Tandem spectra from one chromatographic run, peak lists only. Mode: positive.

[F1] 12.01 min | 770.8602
	226.9539:1.00
	362.9309:0.59
	430.9194:0.34
	294.9432:0.18
	158.9645:0.17
	184.0811:0.09
	242.9227:0.09
	363.9269:0.08
	766.6485:0.08
	183.0886:0.08
	162.9961:0.06
	200.9527:0.06
	194.0242:0.05
	770.8686:0.05

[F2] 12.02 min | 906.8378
	430.9204:1.00
	362.9316:0.59
	498.9112:0.55
	226.9553:0.49
	294.9460:0.35
	566.8929:0.26
	702.8815:0.18
	634.8868:0.17
	158.9656:0.15
	217.1049:0.13
	582.8849:0.13
	650.9153:0.12
	738.9852:0.12
	663.6812:0.11

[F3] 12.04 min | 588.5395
	588.5374:1.00
	200.9548:0.30
	223.1372:0.17
	245.9627:0.17
	226.9500:0.17
	158.9699:0.13
	135.0048:0.13
	404.8418:0.13
	585.0828:0.13
	340.9143:0.11
	586.4805:0.11
	457.4006:0.10
	202.9597:0.10
	445.2245:0.10

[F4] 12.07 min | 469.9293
	129.9866:1.00
	158.9683:0.33
	197.9806:0.30
	198.0114:0.25
	301.1595:0.25
	402.8661:0.25
	313.1681:0.20
	467.5266:0.19
	90.9834:0.19
	137.0567:0.19
	196.0392:0.18
	265.9624:0.18
	200.9601:0.18
	157.0798:0.17

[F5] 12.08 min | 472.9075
	135.0057:1.00
	200.9581:0.71
	158.9693:0.43
	249.1566:0.33
	266.9778:0.30
	149.0608:0.29
	129.9881:0.27
	349.9059:0.26
	226.9593:0.25
	268.9493:0.24
	425.3328:0.24
	267.0689:0.23
	201.0165:0.22
	209.1157:0.22

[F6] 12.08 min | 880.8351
	226.9543:1.00
	608.8776:0.42
	430.9200:0.36
	404.9191:0.36
	158.9679:0.33
	469.9330:0.32
	336.9257:0.28
	215.1242:0.26
	373.9485:0.24
	270.9819:0.23
	537.9188:0.23
	540.9117:0.21
	265.9674:0.21
	402.9340:0.21

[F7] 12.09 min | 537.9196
	158.9656:1.00
	200.9531:0.65
	129.9890:0.50
	197.9809:0.47
	282.2860:0.45
	265.9631:0.33
	198.9632:0.29
	282.3076:0.29
	283.2802:0.28
	298.9138:0.28
	366.9046:0.28
	469.4090:0.27
	375.9370:0.26
	423.1930:0.26

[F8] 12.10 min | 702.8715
	226.9538:1.00
	362.9326:0.27
	158.9665:0.27
	294.9421:0.23
	228.9577:0.10
	227.9556:0.07
	430.9093:0.07
	431.9211:0.06
	380.9546:0.05
	218.9268:0.05
	265.9610:0.04
	665.4615:0.04
	184.0759:0.04
	216.9202:0.04

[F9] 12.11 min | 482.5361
	482.5368:1.00
	282.3195:0.21
	254.2872:0.19
	145.9380:0.16
	158.9686:0.16
	465.5348:0.15
	268.3030:0.13
	226.2547:0.12
	258.2739:0.12
	259.2850:0.12
	269.3145:0.12
	212.2412:0.11
	240.2750:0.11
	230.9336:0.11

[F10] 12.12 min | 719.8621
	226.9537:1.00
	362.9309:0.75
	158.9644:0.73
	243.9473:0.72
	200.9508:0.63
	448.8601:0.59
	310.9988:0.50
	122.9896:0.47
	265.9652:0.44
	404.9059:0.44
	242.9279:0.43
	396.9164:0.40
	464.8925:0.38
	184.0728:0.37

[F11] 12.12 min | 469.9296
	129.9878:1.00
	295.1458:0.32
	200.9588:0.30
	162.9478:0.29
	369.1495:0.28
	158.9632:0.26
	265.9677:0.23
	226.9467:0.23
	353.1858:0.22
	467.5610:0.21
	197.9771:0.21
	135.0048:0.19
	172.0209:0.19
	327.1693:0.17

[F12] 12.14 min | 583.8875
	226.9534:1.00
	158.9676:0.54
	174.9449:0.35
	242.9328:0.30
	241.0219:0.24
	179.0768:0.23
	245.9440:0.23
	299.3180:0.23
	330.8876:0.22
	135.0042:0.22
	465.2444:0.22
	316.9620:0.22
	443.9278:0.21
	240.9650:0.21

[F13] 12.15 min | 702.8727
	226.9542:1.00
	362.9271:0.23
	158.9663:0.17
	294.9433:0.16
	430.9187:0.08
	135.0030:0.07
	227.9582:0.06
	366.8969:0.05
	363.9409:0.05
	184.0757:0.05
	337.2825:0.04
	469.9223:0.04
	90.9720:0.04
	662.3642:0.04

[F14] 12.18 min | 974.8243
	566.8889:1.00
	430.9211:0.72
	498.9103:0.72
	226.9536:0.69
	362.9329:0.69
	634.8870:0.50
	702.8848:0.42
	135.0095:0.40
	158.9664:0.37
	270.9816:0.31
	393.1743:0.31
	770.8470:0.30
	294.9373:0.30
	446.9016:0.27

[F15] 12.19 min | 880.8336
	430.9253:1.00
	605.9076:0.82
	226.9556:0.68
	566.8931:0.62
	472.9087:0.56
	608.9011:0.55
	542.9415:0.42
	135.0048:0.40
	566.9307:0.40
	878.5618:0.39
	270.9773:0.38
	474.9266:0.37
	804.3389:0.37
	158.9676:0.36

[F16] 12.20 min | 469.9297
	129.9901:1.00
	200.9512:0.94
	255.1261:0.60
	132.9890:0.51
	220.9930:0.51
	434.2446:0.49
	197.9824:0.47
	235.0956:0.46
	209.0811:0.45
	130.0154:0.44
	130.9955:0.44
	232.9249:0.42
	240.9261:0.42
	128.9555:0.41

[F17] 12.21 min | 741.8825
	265.9651:1.00
	226.9545:0.74
	404.9229:0.34
	336.9353:0.33
	200.9554:0.22
	294.9386:0.22
	158.9613:0.20
	333.9549:0.17
	362.9315:0.17
	382.3037:0.16
	401.9382:0.15
	502.8716:0.14
	465.2229:0.14
	570.8776:0.14

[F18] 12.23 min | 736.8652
	226.9572:1.00
	362.9307:0.83
	294.9359:0.37
	566.8918:0.35
	430.9225:0.33
	107.9691:0.33
	227.9655:0.32
	158.8858:0.32
	422.9023:0.27
	325.0668:0.24
	200.9572:0.24
	446.9016:0.24
	668.5674:0.24
	669.1837:0.24

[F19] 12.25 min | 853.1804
	447.9050:1.00
	226.9558:0.99
	853.1718:0.75
	135.0046:0.72
	294.9475:0.64
	362.9312:0.63
	850.6808:0.57
	378.9224:0.52
	158.9708:0.51
	265.9558:0.48
	534.8533:0.48
	239.9663:0.45
	514.9009:0.45
	242.9317:0.44

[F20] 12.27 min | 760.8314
	226.9526:1.00
	362.9324:0.37
	352.9028:0.36
	420.8966:0.35
	294.9423:0.34
	270.9849:0.33
	488.8738:0.31
	558.8306:0.26
	353.0661:0.24
	250.1503:0.22
	216.9290:0.21
	430.9175:0.21
	135.0031:0.20
	284.9575:0.19

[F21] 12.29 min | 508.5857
	508.5879:1.00
	158.9660:0.10
	132.9890:0.06
	234.9308:0.06
	298.9635:0.05
	218.9887:0.05
	297.3346:0.05
	265.9603:0.05
	305.9793:0.05
	270.3116:0.05
	302.9650:0.04
	469.3400:0.04
	241.1764:0.04
	181.0852:0.04

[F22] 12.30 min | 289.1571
	265.0499:1.00
	274.1403:0.62
	141.9269:0.57
	287.1589:0.56
	121.9127:0.53
	224.1134:0.52
	276.1739:0.52
	267.0754:0.44
	266.0649:0.36
	163.0241:0.33
	214.0252:0.21

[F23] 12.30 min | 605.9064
	200.9556:1.00
	336.9284:0.65
	282.3195:0.52
	265.9660:0.45
	226.9554:0.39
	266.9665:0.33
	129.9883:0.33
	158.9678:0.28
	603.4062:0.22
	547.3170:0.20
	283.3139:0.17
	321.2281:0.16
	520.5854:0.16
	437.1957:0.16

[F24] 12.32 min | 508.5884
	508.5874:1.00
	256.3036:0.07
	337.1217:0.07
	270.9205:0.07
	226.9487:0.06
	242.2996:0.06
	129.9871:0.06
	162.9385:0.06
	227.9612:0.06
	419.1780:0.06
	464.5535:0.05
	399.1955:0.05
	304.2203:0.05
	200.9538:0.05

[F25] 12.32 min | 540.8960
	200.9536:1.00
	158.9648:0.59
	135.0055:0.44
	129.9912:0.36
	226.9510:0.34
	246.1281:0.22
	161.0203:0.19
	201.9487:0.19
	270.9865:0.19
	265.9707:0.18
	366.9084:0.17
	121.0660:0.16
	223.9763:0.16
	203.0022:0.16

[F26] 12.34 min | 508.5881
	508.5862:1.00
	158.9641:0.06
	251.0987:0.06
	150.1294:0.05
	135.0118:0.05
	226.9536:0.05
	358.2041:0.05
	465.3732:0.05
	441.2691:0.05
	129.9911:0.05
	107.9691:0.05
	332.8999:0.05
	315.1929:0.04
	447.2172:0.04

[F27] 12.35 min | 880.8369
	226.9529:1.00
	469.9322:0.60
	540.9057:0.59
	430.9231:0.45
	294.9427:0.39
	362.9323:0.33
	336.9324:0.31
	158.9637:0.30
	401.9544:0.28
	571.8814:0.25
	217.1079:0.25
	236.1342:0.25
	472.9118:0.25
	816.4950:0.24

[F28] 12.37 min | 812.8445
	150.1295:1.00
	430.9187:0.35
	226.9530:0.30
	610.9230:0.26
	540.8861:0.23
	810.6057:0.18
	605.9073:0.17
	336.9285:0.16
	413.2866:0.14
	362.9261:0.14
	472.9051:0.13
	738.2929:0.13
	151.1284:0.13
	401.9468:0.12

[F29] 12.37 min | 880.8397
	226.9538:1.00
	673.9007:0.66
	608.8817:0.66
	498.9097:0.65
	226.9917:0.62
	405.9318:0.62
	676.8769:0.56
	217.1068:0.50
	676.8580:0.50
	736.3096:0.49
	761.3387:0.49
	605.9147:0.47
	490.8896:0.46
	537.9265:0.45

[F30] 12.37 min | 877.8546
	226.9550:1.00
	430.9168:0.56
	362.9280:0.51
	404.9127:0.49
	472.9087:0.49
	401.9468:0.44
	605.9037:0.39
	469.9322:0.37
	158.9648:0.26
	369.1916:0.26
	446.8889:0.25
	498.8927:0.25
	381.2997:0.25
	756.2129:0.25

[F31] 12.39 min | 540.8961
	200.9566:1.00
	158.9636:0.34
	317.2172:0.27
	150.1313:0.25
	216.9202:0.24
	270.9795:0.24
	183.0643:0.23
	327.1405:0.22
	181.0798:0.22
	286.3096:0.22
	339.1638:0.22
	129.9864:0.21
	202.9597:0.20
	226.9544:0.20

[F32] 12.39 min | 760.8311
	226.9543:1.00
	634.8839:0.76
	600.8424:0.57
	488.8988:0.49
	592.5536:0.49
	757.6201:0.47
	556.8598:0.47
	352.9041:0.44
	150.1343:0.43
	317.0010:0.43
	158.9661:0.40
	627.1650:0.39
	413.2785:0.39
	430.9212:0.39

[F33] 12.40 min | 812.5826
	150.1300:1.00
	336.9319:0.45
	226.9558:0.31
	265.9653:0.28
	184.0760:0.21
	270.9833:0.21
	404.9185:0.19
	200.9536:0.18
	401.9419:0.17
	406.9612:0.16
	362.9280:0.15
	540.8945:0.14
	333.9543:0.14
	542.9399:0.12

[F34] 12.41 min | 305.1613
	212.2362:1.00
	305.1584:0.81
	91.0574:0.62
	263.1674:0.60
	213.2439:0.54
	290.1818:0.51
	201.1407:0.49
	284.1082:0.32
	92.0572:0.16
	208.7992:0.07

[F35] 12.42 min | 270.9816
	156.8354:1.00
	188.8612:0.36
	191.8817:0.22

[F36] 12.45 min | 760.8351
	226.9531:1.00
	362.9328:0.43
	490.8455:0.36
	294.9446:0.35
	336.9293:0.29
	404.9099:0.29
	352.9054:0.29
	158.9669:0.28
	472.9211:0.27
	350.9192:0.26
	608.8877:0.26
	106.9520:0.25
	178.0954:0.24
	249.1598:0.22

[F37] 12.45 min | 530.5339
	530.5309:1.00
	158.9669:0.81
	333.2122:0.43
	149.0244:0.42
	367.1257:0.41
	211.0946:0.40
	226.9570:0.33
	465.3818:0.33
	191.0033:0.32
	463.1690:0.31
	129.9859:0.30
	350.2037:0.29
	369.1839:0.29
	408.2366:0.27

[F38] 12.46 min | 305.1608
	305.1637:1.00
	91.0559:0.76
	233.0798:0.28
	212.2412:0.25
	213.2398:0.24

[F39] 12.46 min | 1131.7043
	995.7505:1.00
	994.7271:0.97
	294.9515:0.42
	226.9496:0.38
	1000.9424:0.33
	425.2261:0.29
	996.7329:0.29
	381.3121:0.25
	362.9355:0.24
	465.2444:0.24
	984.4013:0.24
	243.9443:0.24
	482.1409:0.24
	1016.7580:0.24

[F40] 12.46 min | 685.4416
	685.4376:1.00
	260.9476:0.32
	464.8839:0.27
	336.9281:0.24
	330.2580:0.19
	506.8739:0.18
	276.9284:0.17
	230.9276:0.17
	465.2186:0.17
	642.8367:0.16
	666.8329:0.16
	333.9501:0.15
	441.1939:0.15
	673.8665:0.14

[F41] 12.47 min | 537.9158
	200.9532:1.00
	129.9889:0.65
	226.9535:0.37
	197.9834:0.28
	123.0448:0.27
	264.1336:0.24
	282.2829:0.22
	227.9552:0.21
	242.9351:0.20
	270.0630:0.20
	158.9661:0.20
	297.1253:0.19
	341.1790:0.19
	535.6238:0.19

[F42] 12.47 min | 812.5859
	150.1293:1.00
	151.1329:0.21
	362.9280:0.20
	540.9086:0.17
	404.9256:0.17
	226.9526:0.16
	336.9326:0.16
	270.9778:0.15
	430.9337:0.14
	158.9692:0.14
	472.9026:0.13
	401.9337:0.12
	106.9540:0.11
	374.9229:0.10

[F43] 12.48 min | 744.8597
	336.9362:1.00
	226.9549:0.90
	406.9649:0.79
	472.9094:0.75
	404.9201:0.64
	540.8861:0.61
	265.9646:0.49
	362.9368:0.48
	401.9463:0.43
	498.9094:0.37
	469.9311:0.35
	605.5641:0.31
	271.9140:0.29
	471.2261:0.29

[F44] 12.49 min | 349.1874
	349.1863:1.00
	291.1624:0.25
	332.1849:0.21
	347.2232:0.21
	112.9554:0.18

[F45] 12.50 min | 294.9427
	158.9648:1.00
	293.1967:0.62
	241.0373:0.44
	281.1338:0.41
	249.1378:0.39
	130.1629:0.32
	263.1545:0.29
	142.9363:0.28

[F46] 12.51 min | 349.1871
	349.1849:1.00
	204.0328:0.22
	288.1614:0.16
	226.0392:0.14
	347.2640:0.14
	232.0510:0.13
	216.0476:0.13
	279.0986:0.12
	298.0042:0.02

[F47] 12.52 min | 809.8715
	150.1288:1.00
	336.9294:0.55
	184.0776:0.41
	158.9678:0.34
	265.9653:0.30
	430.9207:0.30
	200.9523:0.29
	330.9781:0.26
	362.9298:0.25
	702.8759:0.22
	472.3456:0.21
	807.5593:0.20
	185.0813:0.19
	608.8989:0.19

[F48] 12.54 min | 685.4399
	685.4431:1.00
	226.9526:0.70
	617.5193:0.63
	158.9659:0.60
	421.9697:0.55
	299.9140:0.52
	434.9001:0.44
	176.1407:0.43
	216.9296:0.42
	226.9827:0.42
	228.9509:0.39
	298.1451:0.39
	396.9005:0.39
	401.9417:0.39

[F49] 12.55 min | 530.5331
	530.5354:1.00
	226.9552:0.41
	200.9553:0.18
	267.1144:0.09
	227.9733:0.08
	266.9941:0.08
	158.9661:0.08
	268.9325:0.07
	266.9713:0.07
	271.1105:0.07
	495.3266:0.07
	465.2444:0.07
	190.9290:0.07
	330.1423:0.07

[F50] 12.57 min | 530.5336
	530.5328:1.00
	226.9544:0.26
	158.9657:0.20
	130.9953:0.15
	200.9585:0.15
	407.2360:0.14
	489.4941:0.14
	242.9134:0.12
	129.9937:0.11
	210.9356:0.10
	120.9893:0.09
	131.0157:0.09
	256.9668:0.09
	218.9210:0.09

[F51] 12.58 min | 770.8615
	226.9546:1.00
	362.9311:0.45
	430.9211:0.44
	294.9413:0.15
	502.8761:0.07
	770.8572:0.06
	566.8989:0.06
	337.9444:0.06
	150.1270:0.06
	598.2986:0.06
	164.0166:0.05
	391.2195:0.05
	767.8416:0.05
	185.0813:0.05

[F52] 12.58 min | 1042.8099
	226.9496:1.00
	634.8807:0.77
	498.9084:0.73
	566.8953:0.72
	702.8741:0.54
	770.8453:0.49
	530.5193:0.47
	430.9170:0.45
	531.5391:0.42
	362.9316:0.31
	264.9396:0.29
	270.9833:0.29
	720.8282:0.29
	617.4967:0.28

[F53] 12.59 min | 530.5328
	530.5353:1.00
	226.9545:0.26
	135.0018:0.22
	158.9646:0.18
	500.2909:0.16
	285.9393:0.12
	488.4850:0.12
	495.8538:0.12
	107.9670:0.11
	200.9600:0.11
	351.1727:0.11
	150.1294:0.11
	189.0500:0.10
	291.2065:0.10

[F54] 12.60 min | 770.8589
	226.9542:1.00
	362.9312:0.80
	430.9199:0.50
	498.9128:0.33
	294.9441:0.27
	158.9677:0.24
	227.9562:0.16
	183.0902:0.16
	431.9128:0.15
	363.9267:0.10
	558.8353:0.09
	184.0753:0.09
	307.1327:0.08
	185.0867:0.07

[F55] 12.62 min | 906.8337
	430.9183:1.00
	226.9548:0.33
	362.9336:0.33
	498.9047:0.29
	566.9011:0.20
	294.9402:0.20
	158.9636:0.16
	634.8593:0.14
	431.9157:0.13
	635.8973:0.13
	682.3293:0.10
	665.8517:0.09
	135.0025:0.08
	597.4033:0.08

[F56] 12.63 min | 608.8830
	200.9536:1.00
	336.9353:0.28
	226.9539:0.28
	265.9626:0.28
	135.0042:0.20
	282.3179:0.20
	129.9875:0.15
	271.9993:0.13
	606.7205:0.12
	298.9187:0.12
	464.5192:0.11
	533.3187:0.11
	158.9624:0.11
	266.0454:0.11

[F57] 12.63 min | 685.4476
	226.9514:1.00
	618.5173:0.95
	173.0770:0.61
	263.1674:0.61
	362.9276:0.59
	294.9578:0.58
	277.1504:0.56
	531.1837:0.56
	176.9737:0.55
	362.9360:0.53
	384.9661:0.53
	265.9610:0.51
	622.3547:0.51
	391.1840:0.50

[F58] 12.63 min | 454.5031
	454.5026:1.00
	226.2585:0.54
	437.4928:0.41
	240.2717:0.33
	436.4903:0.28
	268.0325:0.25
	254.2923:0.23
	198.2243:0.22
	255.2909:0.21
	189.1403:0.20
	202.2373:0.20
	258.2831:0.20
	356.3608:0.20
	385.1940:0.20

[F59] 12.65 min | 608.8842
	200.9557:1.00
	270.9839:0.32
	265.9677:0.21
	282.3156:0.20
	226.9571:0.20
	310.3534:0.18
	283.3165:0.17
	336.9227:0.16
	538.5879:0.14
	606.4196:0.14
	201.0108:0.13
	230.9185:0.12
	378.9103:0.12
	576.3878:0.12

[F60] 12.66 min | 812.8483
	150.1296:1.00
	226.9523:0.30
	404.9176:0.28
	265.9643:0.27
	336.9319:0.24
	401.9397:0.16
	474.9428:0.14
	362.9292:0.14
	406.9605:0.13
	214.9958:0.12
	430.9219:0.11
	446.9016:0.11
	472.9066:0.10
	652.3073:0.09

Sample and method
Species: Homo sapiens
MS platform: maXis
Preparation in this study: Sputum extracted sequentially with ethyl acetate then methanol, dried and redissolved in methanol. Bruker maXis qTOF, water/acetonitrile gradient with 0.1% formic acid, 840 s run, positive ion data-dependent MS/MS.
Material: sputum
Extract: ethyl acetate then methanol
Clinical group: cystic fibrosis
Method: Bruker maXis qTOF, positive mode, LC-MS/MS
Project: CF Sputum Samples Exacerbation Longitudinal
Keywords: cystic fibrosis, sputum
Accession: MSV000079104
